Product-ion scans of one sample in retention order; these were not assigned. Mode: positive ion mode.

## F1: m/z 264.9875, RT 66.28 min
221.9924 3
222.9766 100
223.9782 52
224.9789 12
264.9873 55

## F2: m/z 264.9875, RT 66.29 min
109.1190 10
123.1492 7
137.1554 9
163.1713 8
165.1170 6
205.1045 14
208.9309 6
223.2272 9
246.2310 16
247.2962 100

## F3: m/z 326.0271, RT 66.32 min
86.0971 5
179.1107 3
233.1829 8
234.2098 3
266.0509 100
267.0102 47
283.2744 3
284.1129 3
307.2834 13
308.3295 10

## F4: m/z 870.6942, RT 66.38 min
184.0005 100
464.2955 5
490.3411 7
492.4159 12
493.4670 4
811.6388 14
842.1550 25
851.9122 11
852.7568 11
853.5146 7

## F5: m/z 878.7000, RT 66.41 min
184.0136 100
592.5497 4
604.6552 15
695.7064 4
737.8110 5
818.7961 6
819.7870 24
835.8181 7
860.9188 3
878.7101 14

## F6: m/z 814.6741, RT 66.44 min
184.1221 100
691.7090 26
726.8862 27
752.7704 13
770.7478 16
783.4639 15
796.8356 40
797.8289 13
798.6428 24
805.7920 16

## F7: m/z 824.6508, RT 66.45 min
619.7214 2
765.6490 100

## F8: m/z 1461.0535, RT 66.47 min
850.8541 19
868.4191 26
871.6421 20
880.1073 40
904.8589 20
1376.0829 100
1386.7190 23
1400.3685 21
1426.6312 23
1442.6422 65

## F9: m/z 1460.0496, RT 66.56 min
719.5981 55
817.6506 50
848.7174 79
853.5621 100
865.5367 54
869.2639 58
879.5544 92
1399.6528 55
1443.1086 66
1452.5923 69

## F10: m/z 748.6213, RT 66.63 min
183.9998 100
185.0557 14
366.7624 3
651.5968 5
667.2974 7
689.7087 4
693.5531 3
727.0522 3
730.8000 4
731.8131 12

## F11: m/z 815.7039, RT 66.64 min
184.0011 88
538.9327 51
560.5041 52
582.5345 57
590.0499 43
681.1202 39
719.4673 38
756.5917 29
757.8104 64
798.8329 100

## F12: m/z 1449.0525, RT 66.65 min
854.0304 12
855.5278 21
873.5464 100
1114.6597 13
1262.2057 12
1265.2535 17
1388.4707 17
1430.7284 44
1431.4020 14
1439.9301 13

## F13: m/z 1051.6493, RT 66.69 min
939.6169 13
995.6740 100
996.6398 2

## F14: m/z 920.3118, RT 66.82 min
149.0449 60
167.0551 14
184.0731 77
221.0842 100
225.0427 82
239.0949 49
281.0512 27
295.1031 23
299.0613 41
369.1207 11

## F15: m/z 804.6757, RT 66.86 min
184.0197 100
184.9861 23
185.9865 9
566.5963 3
591.6388 3
605.6556 2
720.7946 2
745.7123 3
761.6754 4
787.7429 6

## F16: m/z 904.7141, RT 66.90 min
184.0469 100
464.4598 21
520.5637 28
721.7561 26
845.0623 44
845.8608 89
861.6588 24
886.2290 23
886.9487 19
887.8063 19

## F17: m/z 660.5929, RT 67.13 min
265.3208 27
292.3642 17
359.3652 100
387.3030 75
601.5831 15
605.4298 25
625.8651 12
642.8679 52
643.6310 26
644.4854 19

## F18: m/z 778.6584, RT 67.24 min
416.8101 6
508.7811 5
585.6579 6
654.6952 100
669.3480 6
682.5786 7
685.1119 10
719.5498 17
760.8469 11
762.0291 9

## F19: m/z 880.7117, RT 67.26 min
183.9878 82
283.2336 70
284.3354 49
285.3177 10
311.3685 20
739.8571 25
821.1106 14
821.8113 100
837.8020 65
862.3384 15

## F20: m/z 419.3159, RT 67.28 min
135.0975 12
293.2839 17
297.2424 15
307.3069 9
358.0347 8
359.2142 23
369.3537 8
377.3041 16
401.3911 100
402.4141 28

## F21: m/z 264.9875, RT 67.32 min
221.9926 4
222.9766 100
223.9781 63
224.9789 18
247.9718 2
264.9872 84

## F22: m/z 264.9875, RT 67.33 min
123.1572 5
167.1757 5
181.1045 6
189.1342 4
219.1992 4
222.0604 5
237.2406 6
246.2394 15
247.2197 100
248.2071 5

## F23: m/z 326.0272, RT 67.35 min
233.2251 6
234.1988 3
244.0791 3
265.9736 100
266.9862 41
289.3321 5
294.1378 4
297.2668 4
307.2760 14
308.2616 20

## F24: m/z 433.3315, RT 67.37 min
98.9843 100
208.9530 24
210.9499 33
212.9467 4
320.9188 7
322.9160 6

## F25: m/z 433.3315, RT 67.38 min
208.9695 8
210.9402 7
318.8998 16
320.8773 100
321.9571 3
322.8860 75
324.1600 4
415.4250 5
416.2947 3

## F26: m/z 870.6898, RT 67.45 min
184.0216 100
462.3140 25
464.4337 12
492.4223 15
503.2797 10
558.4036 15
810.4048 16
811.8406 11
852.2563 17
852.9702 12

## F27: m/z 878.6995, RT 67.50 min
183.9694 100
255.1909 7
283.2214 37
311.3369 13
604.7354 7
695.6989 5
818.7058 17
819.7418 66
859.8567 4
860.7545 4

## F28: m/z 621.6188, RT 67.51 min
183.1664 44
239.2787 50
297.3282 40
309.3037 50
347.3921 40
365.3854 100
565.2484 51
603.6089 67
604.5496 69
613.3687 45

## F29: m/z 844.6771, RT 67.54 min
184.0607 58
464.3888 25
559.5024 19
593.3499 58
633.4063 27
698.8756 30
785.7007 100
809.0876 18
826.2937 41
827.3488 24

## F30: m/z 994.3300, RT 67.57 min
149.0449 58
167.0555 14
221.0844 100
225.0428 84
239.0950 47
281.0511 33
295.1035 21
299.0617 47
355.0701 13
400.9973 19

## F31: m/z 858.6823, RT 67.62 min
184.0975 86
575.0350 37
602.3815 49
717.6267 82
761.0632 27
771.7324 31
799.8350 55
811.9028 21
839.9115 100
840.7294 58

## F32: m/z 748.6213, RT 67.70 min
183.9857 100
184.9769 16
511.3653 5
625.7853 7
651.8165 5
661.7151 5
675.8556 5
705.3646 5
730.7538 6
731.7572 10

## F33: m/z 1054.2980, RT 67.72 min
267.0186 12
281.0782 33
341.0318 20
355.0237 100
390.0040 12
429.0398 36
503.1253 23
605.6312 14
1036.1016 53
1037.2781 16

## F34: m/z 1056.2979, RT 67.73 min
355.1453 34
357.2405 42
503.2983 41
595.0324 52
967.8401 34
997.8433 39
1010.1475 38
1011.8948 40
1019.9844 35
1038.3865 100

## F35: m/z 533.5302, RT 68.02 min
219.1217 16
235.2654 8
237.2139 29
255.2005 72
281.2577 6
337.3917 5
349.2738 5
473.1989 7
497.7350 8
515.5978 100

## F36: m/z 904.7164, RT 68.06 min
183.9525 92
283.1934 53
309.2663 38
311.3392 20
464.5322 15
843.9958 19
844.8992 38
845.7163 100
886.8689 44
887.7208 17

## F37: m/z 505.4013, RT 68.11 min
252.9257 33
255.2236 21
283.2079 34
375.2722 21
429.3066 22
447.4198 20
477.4615 23
487.4531 100
488.2398 26
489.1570 31

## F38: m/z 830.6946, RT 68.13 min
184.0282 100
185.0294 22
577.5093 19
578.4741 23
579.3151 37
689.4703 16
752.5547 15
770.6163 12
771.3765 14
812.7717 23

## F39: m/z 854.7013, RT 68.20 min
184.0548 100
590.5565 2
794.6832 3
795.6918 10
836.8979 4
837.7378 3

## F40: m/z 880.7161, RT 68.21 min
183.9655 93
184.9760 5
614.4913 5
697.7543 9
739.7828 12
820.7072 9
821.6764 100
837.7592 33
862.1953 5
862.9690 12

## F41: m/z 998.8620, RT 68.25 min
95.0856 22
184.0731 81
240.9471 24
330.9610 22
388.0278 22
390.0325 29
493.2273 24
745.5070 49
746.5135 100
747.5098 38

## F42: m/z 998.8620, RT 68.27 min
427.4097 21
537.5697 100
555.5340 38
739.6547 8
938.9510 11
939.7837 9
963.8179 14
980.2246 9
981.1184 25
981.8472 6

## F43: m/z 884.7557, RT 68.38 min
184.0000 100
504.4008 17
537.5344 16
551.6378 37
565.6720 27
824.5997 49
825.6732 26
866.1223 25
866.8495 54
867.7040 16

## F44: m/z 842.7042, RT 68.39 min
183.9724 100
399.1840 10
719.6812 12
782.3182 10
783.5930 38
784.8706 21
787.4286 16
823.9839 19
824.8922 41
840.7618 14

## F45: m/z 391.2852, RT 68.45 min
71.0968 8
113.1158 25
148.9850 77
167.0109 17
261.0651 22
279.1118 100
373.2845 5

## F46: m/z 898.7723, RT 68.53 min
462.2923 18
492.4167 30
520.4869 22
600.5472 21
601.5847 27
838.5658 25
839.6450 54
880.2997 49
881.1908 41
881.9336 100

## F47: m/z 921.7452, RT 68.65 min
575.6934 55
576.5602 80
807.2478 26
836.8461 43
861.8416 42
862.6953 67
865.8871 29
902.8646 41
903.7963 100
904.8220 83

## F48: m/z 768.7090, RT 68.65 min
95.0855 3
146.9818 21
164.0079 3
184.0731 100
495.4435 4
509.4562 4
523.4695 4
563.5396 12
585.5228 6
709.5137 16

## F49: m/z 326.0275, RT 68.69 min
222.9937 3
223.9781 10
224.9787 56
248.9731 2
266.0057 39
266.9893 100
284.9997 2

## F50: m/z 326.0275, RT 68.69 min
135.0063 2
233.2312 5
265.2116 6
266.0219 100
267.0496 47
268.2645 4
308.2770 10
309.2599 3
317.6709 2

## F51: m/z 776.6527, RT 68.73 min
183.9877 100
519.5476 13
576.7255 13
717.6387 12
734.5588 17
746.5164 21
751.1223 15
752.1434 20
758.5342 61
759.7729 14

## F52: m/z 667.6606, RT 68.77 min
95.0859 6
283.2645 6
309.2774 6
311.2943 100
312.2979 72
327.1739 31
550.8734 6
551.8752 8
568.8763 6
649.6778 7

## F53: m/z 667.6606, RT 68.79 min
311.3149 100
312.3819 25
543.6240 9
583.5849 9
608.9099 10
609.8446 16
633.2990 9
650.0892 46
650.8331 44
651.5837 10

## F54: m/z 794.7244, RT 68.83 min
482.3919 3
665.9484 2
734.6141 2
735.6846 60
736.6244 5
767.0111 2
776.9087 7
777.5876 3
792.4535 3
794.7290 100

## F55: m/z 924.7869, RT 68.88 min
464.3678 41
467.3405 47
492.1835 35
493.3326 45
520.4107 74
577.6161 100
737.7756 43
865.6770 86
906.5496 74
907.1685 52

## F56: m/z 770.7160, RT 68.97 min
529.6390 9
576.9975 7
594.9551 6
617.7107 8
710.0610 9
711.5369 100
712.3453 21
713.3459 9
752.8099 13
768.6875 15

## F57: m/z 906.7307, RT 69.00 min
183.9908 20
255.1248 6
283.2349 100
311.2668 92
596.5703 6
624.6823 7
723.6906 4
846.6145 4
847.6862 31
888.8151 9

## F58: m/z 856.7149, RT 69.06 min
183.9989 100
185.0185 5
573.0573 12
796.2656 5
797.7539 7
798.5205 3
837.9305 9
838.8430 7
840.3247 4
847.4750 4

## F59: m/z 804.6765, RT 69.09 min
184.0249 100
185.0792 13
551.4260 10
552.3635 10
591.5916 13
592.2958 10
744.8198 12
761.6317 12
764.5294 15
786.8958 48

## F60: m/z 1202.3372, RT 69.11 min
429.2312 24
504.1707 23
904.4349 27
1008.1534 19
1129.2534 31
1143.5891 53
1160.0677 19
1173.2645 35
1185.1824 27
1186.0535 100

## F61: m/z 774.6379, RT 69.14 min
184.0444 100
184.8313 3
546.5046 2
574.6526 2
633.7297 4
730.5863 2
731.6737 5
756.8926 4

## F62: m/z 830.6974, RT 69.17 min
183.9962 100
184.9847 8
546.5554 7
573.4854 9
574.5880 10
577.4816 9
602.8240 7
798.4630 7
812.7104 24
813.5663 8

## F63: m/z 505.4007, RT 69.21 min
165.1867 36
389.2673 29
442.1719 28
445.1833 100
458.0747 37
461.3298 31
463.3748 59
477.6599 39
495.8448 33
499.1889 28

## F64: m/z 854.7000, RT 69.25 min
184.0225 100
504.5279 4
571.5641 3
572.5153 3
588.5986 4
598.6826 3
794.9453 7
795.8344 11
836.9402 5
837.7289 5

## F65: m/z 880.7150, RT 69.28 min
183.9969 93
596.4202 13
597.6111 10
598.5979 13
599.5563 18
623.6039 11
624.5844 11
820.8315 16
821.7489 100
863.1359 14

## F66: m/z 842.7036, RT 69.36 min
183.9391 100
392.3123 29
631.3251 27
649.4835 21
782.6449 24
783.5167 27
784.9468 23
823.9933 42
825.0227 57
825.9568 25

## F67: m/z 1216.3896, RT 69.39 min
295.0483 26
899.6663 43
1105.2531 30
1155.0532 30
1156.8041 34
1158.3768 33
1159.4429 35
1162.1560 31
1199.0896 64
1200.0441 100

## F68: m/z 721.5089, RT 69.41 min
184.0340 37
466.3527 12
595.4176 10
602.5590 11
608.4778 11
662.8126 12
663.8170 10
703.0544 10
704.3599 45
705.4391 100

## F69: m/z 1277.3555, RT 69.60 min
280.9626 28
341.0527 22
429.1088 24
715.4915 25
913.8070 26
1178.9962 30
1218.0645 22
1218.9302 56
1260.2935 100
1261.2678 40

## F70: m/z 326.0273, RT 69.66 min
222.9937 3
223.9780 9
224.9787 51
248.9734 2
266.0056 39
266.9892 100
284.9999 2

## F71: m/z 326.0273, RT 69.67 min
233.2143 7
265.2379 9
266.0078 100
267.0244 41
268.1148 2
284.1159 4
289.2964 3
307.1601 9
308.2532 14

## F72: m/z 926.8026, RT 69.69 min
467.3898 37
495.5197 29
579.7029 66
599.6844 22
655.6885 19
739.7994 23
866.6976 34
867.6885 100
909.0106 49
909.9709 95

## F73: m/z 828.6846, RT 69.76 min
184.0252 100
524.5842 4
545.6201 12
546.5222 16
571.5343 19
572.5973 19
573.6584 4
599.6686 17
600.5725 23
810.9218 4

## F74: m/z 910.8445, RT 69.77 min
95.0854 3
120.0804 2
184.0732 100
283.2604 2
355.9165 2
371.7547 3
424.7134 2
623.5898 2

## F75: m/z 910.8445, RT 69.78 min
563.6422 29
577.5560 27
825.7904 42
850.7139 61
851.7977 45
863.7670 23
875.9004 59
892.1968 27
893.1298 100
893.8827 97

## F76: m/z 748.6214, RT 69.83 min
183.9831 100
185.0699 6
364.2050 4
563.5302 3
607.6935 4
688.6996 2
690.8923 4
730.8628 8
731.7406 7

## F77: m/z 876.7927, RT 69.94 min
575.6282 29
576.5919 82
577.5955 100
578.5557 5
602.5927 6
603.7322 23
604.6158 39
605.6309 54
817.6793 29
859.8467 59

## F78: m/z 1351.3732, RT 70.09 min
331.7418 35
847.1210 52
1042.0366 32
1179.8677 68
1230.9750 40
1282.1174 30
1291.6820 36
1294.2952 83
1334.2369 100
1335.2964 40

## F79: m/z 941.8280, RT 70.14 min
95.0858 5
104.9020 3
184.0731 100
185.0768 9
207.9670 5
266.9940 3
338.7027 3
399.9968 3
400.9972 11
812.0323 4

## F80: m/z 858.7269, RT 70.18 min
184.0674 27
509.6167 12
527.4299 13
573.9988 18
575.1102 25
601.7954 61
602.7852 92
798.7101 24
839.7134 19
840.7880 100

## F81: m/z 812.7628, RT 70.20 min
405.3106 67
689.6127 34
753.6798 82
766.4756 57
769.9406 52
776.8312 33
778.9320 82
794.0580 50
795.1664 58
803.3575 100

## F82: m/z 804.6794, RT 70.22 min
184.0687 100
247.2985 27
482.4390 28
520.4540 22
552.2834 54
575.5340 21
744.4742 64
745.3040 21
786.9987 53
796.2212 22

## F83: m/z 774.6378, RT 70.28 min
184.0381 100
364.3187 30
517.7135 30
521.5237 62
576.6996 45
616.6917 50
681.1785 29
732.2139 45
746.1714 51
757.3729 77

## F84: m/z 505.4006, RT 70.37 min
377.3293 30
379.3274 18
399.3684 22
411.1683 18
417.3554 16
445.2526 28
447.1592 37
469.2883 25
487.3940 100
496.1931 43

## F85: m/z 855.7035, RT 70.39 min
184.1002 27
571.0402 32
571.7642 23
573.6870 43
587.6322 27
598.6133 27
599.5753 100
600.6928 31
797.2167 42
837.2163 27

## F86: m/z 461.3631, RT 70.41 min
289.1484 47
303.2224 37
307.2709 11
401.2463 24
402.2531 9
403.2780 12
419.0319 16
443.3954 100
444.3325 34
445.2349 14

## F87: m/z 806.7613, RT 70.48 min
102.0192 4
146.9825 3
184.0730 100
185.0765 24
186.0419 3
186.0778 16
282.0903 4
395.4693 3
682.6290 3
793.6243 3

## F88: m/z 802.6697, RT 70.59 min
183.9867 100
550.4268 3
784.9501 4

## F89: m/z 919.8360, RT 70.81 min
577.5906 100
603.6879 22
635.6729 21
649.4804 33
736.6702 33
737.6527 43
859.9545 27
861.8324 74
901.9088 83
902.8855 45

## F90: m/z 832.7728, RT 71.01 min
184.0970 73
490.9931 50
547.2466 44
553.1049 48
649.6917 50
716.2993 50
759.4895 45
776.8112 42
810.3633 44
814.9365 100

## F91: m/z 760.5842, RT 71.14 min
184.0108 100
281.0604 3
503.2189 3
505.1882 4
547.3246 4
619.7677 3
700.6531 2
741.9885 6
742.7903 9
743.6598 4

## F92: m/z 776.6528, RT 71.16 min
184.0377 79
197.1017 64
335.4163 46
339.3469 52
387.1845 46
515.3638 44
524.3581 74
651.2667 87
664.7015 56
758.8905 100

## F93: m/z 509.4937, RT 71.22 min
141.1438 49
169.2193 66
183.1402 25
211.2388 45
225.2554 68
253.2165 22
263.3115 79
451.1010 100
452.0551 27
491.2761 98

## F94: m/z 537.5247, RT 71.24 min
225.1793 28
263.2465 15
281.2077 69
282.1244 12
297.3240 21
299.3229 19
504.1174 37
519.4494 33
520.2085 100
521.2290 22

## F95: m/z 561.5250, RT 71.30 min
135.1436 13
137.1210 11
149.1821 15
165.1328 15
219.2605 11
237.2664 11
289.3384 57
305.3399 11
307.3842 100
543.4678 48

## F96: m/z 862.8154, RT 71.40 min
563.6218 15
577.6357 32
578.6687 24
580.6361 23
589.6132 17
591.6115 21
605.7892 18
606.7011 46
844.9281 39
845.9269 100

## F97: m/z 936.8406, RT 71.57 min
599.5933 10
625.6047 53
626.5959 36
627.6528 20
628.7446 10
651.6962 14
653.6245 100
654.6414 70
655.6746 17
679.5735 10

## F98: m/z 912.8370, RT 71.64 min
563.6643 28
567.7128 6
613.6416 10
626.7361 3
627.7362 4
629.6765 6
639.6877 6
655.6772 3
894.4497 6
895.8652 100

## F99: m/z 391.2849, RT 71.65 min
113.1025 25
149.0078 76
167.0108 16
261.0641 18
279.1355 100
373.3658 6
391.2875 6

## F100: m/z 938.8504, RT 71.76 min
591.6889 28
593.6299 6
655.7291 8
853.6552 7
878.8135 15
895.0271 6
902.6854 5
920.2021 6
921.0234 25
921.9242 100

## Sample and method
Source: Homo sapiens
Mass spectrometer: LTQ Orbitrap Velos
Study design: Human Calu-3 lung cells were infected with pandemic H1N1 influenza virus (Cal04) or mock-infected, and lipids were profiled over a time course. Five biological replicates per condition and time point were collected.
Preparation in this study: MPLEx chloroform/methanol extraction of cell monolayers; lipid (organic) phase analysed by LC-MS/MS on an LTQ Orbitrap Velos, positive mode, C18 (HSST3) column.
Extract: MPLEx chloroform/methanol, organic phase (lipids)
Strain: Calu-3
Method: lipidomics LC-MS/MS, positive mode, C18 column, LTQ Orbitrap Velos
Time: 0 h
Material: cultured lung cells, lipid extract
Treatment: mock infection
Title: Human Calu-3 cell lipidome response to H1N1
